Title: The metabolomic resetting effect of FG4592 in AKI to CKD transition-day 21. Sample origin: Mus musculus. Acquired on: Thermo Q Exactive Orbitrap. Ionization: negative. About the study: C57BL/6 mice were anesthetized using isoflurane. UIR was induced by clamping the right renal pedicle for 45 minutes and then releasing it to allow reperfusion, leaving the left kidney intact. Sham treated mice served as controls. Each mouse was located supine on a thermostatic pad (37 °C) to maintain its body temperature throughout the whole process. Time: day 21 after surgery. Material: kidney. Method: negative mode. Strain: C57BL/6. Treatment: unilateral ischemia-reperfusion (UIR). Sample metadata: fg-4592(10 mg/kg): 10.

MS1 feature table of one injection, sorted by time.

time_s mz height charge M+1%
426 455.069 1.7e5 - -
426 303.139 1.3e5 1 14
426 261.125 1.2e5 1 16
426 253.108 4.5e4 - -
427 293.078 3.3e5 1 16
427 273.891 6.7e4 - -
427 266.115 6.7e4 - -
427 366.134 4.5e4 - -
427 215.001 4.0e5 1 8
427 501.108 5.2e4 - -
428 112.984 5.4e5 - -
428 378.177 4.8e4 - -
429 372.086 5.9e4 - -
429 382.115 4.3e4 - -
429 219.123 3.2e5 1 11
429 399.105 7.9e4 - -
429 279.000 4.4e4 - -
430 125.034 2.3e5 - -
430 326.089 1.5e5 1 15
430 215.082 1.4e5 - -
430 317.034 6.1e4 - -
430 148.006 3.7e4 - -
431 117.018 2.6e5 - -
431 189.112 7.4e4 - -
431 537.305 5.5e4 - -
431 181.991 5.3e4 - -
431 245.097 5.3e4 - -
431 239.129 4.9e4 - -
431 238.072 3.5e4 - -
432 332.162 4.4e5 1 15
432 430.209 1.8e5 1 17
432 227.082 1.1e5 - -
432 367.939 8.8e4 - -
432 365.942 7.9e4 - -
432 215.128 6.7e4 - -
432 157.930 3.9e4 - -
432 185.031 3.7e4 - -
432 220.097 3.6e4 - -
432 340.920 3.5e4 - -
433 173.044 3.8e4 - -
433 401.182 3.6e4 - -
433 306.008 7.9e4 - -
433 156.029 6.3e4 - -
433 435.142 5.7e4 - -
433 245.950 4.1e4 - -
433 247.947 4.0e4 - -
434 162.091 5.5e4 - -
434 184.097 1.7e5 1 9
434 282.044 4.2e4 - -
435 242.140 1.5e5 1 11
435 350.161 6.5e4 - -
435 433.208 4.3e4 - -
435 222.080 1.6e5 1 15
435 134.060 1.5e5 1 10
436 259.098 4.6e4 - -
436 245.012 1.2e5 - -
436 268.885 6.3e4 - -
437 400.191 6.9e4 - -
437 270.882 5.6e4 - -
437 190.050 4.0e4 - -
438 263.067 4.7e4 - -
438 293.078 1.9e5 1 13
438 242.013 8.7e4 - -
438 301.039 6.3e4 - -
439 171.055 1.4e5 - -
439 289.166 9.1e4 1 15
439 275.104 5.4e4 - -
439 166.032 4.8e4 - -
439 196.097 4.1e4 - -
440 260.093 5.1e4 - -
440 158.117 4.9e4 - -
440 268.156 4.1e4 - -
440 210.077 1.4e5 1 14
440 273.128 1.4e5 - -
440 146.081 5.0e4 - -
441 391.125 1.5e5 1 14
441 227.082 1.2e5 - -
441 185.962 9.7e4 - -
441 381.096 8.2e4 - -
441 232.119 7.2e4 - -
441 408.115 6.7e4 - -
441 435.224 4.3e4 - -
441 183.092 3.9e4 - -
441 488.160 5.3e4 - -
441 416.193 4.6e4 - -
442 112.984 6.0e5 - -
442 359.078 3.8e5 1 12
442 178.050 3.6e5 - -
442 296.083 3.6e5 1 13
442 117.018 2.8e5 - -
442 134.060 1.6e5 - -
442 601.159 1.0e5 - -
442 422.995 7.3e4 - -
442 344.162 6.9e4 - -
442 143.070 5.2e4 - -
442 280.974 4.2e4 - -
442 235.054 3.9e4 - -
442 284.024 3.5e4 - -
442 116.070 6.1e5 - -
442 379.005 1.2e5 1 20
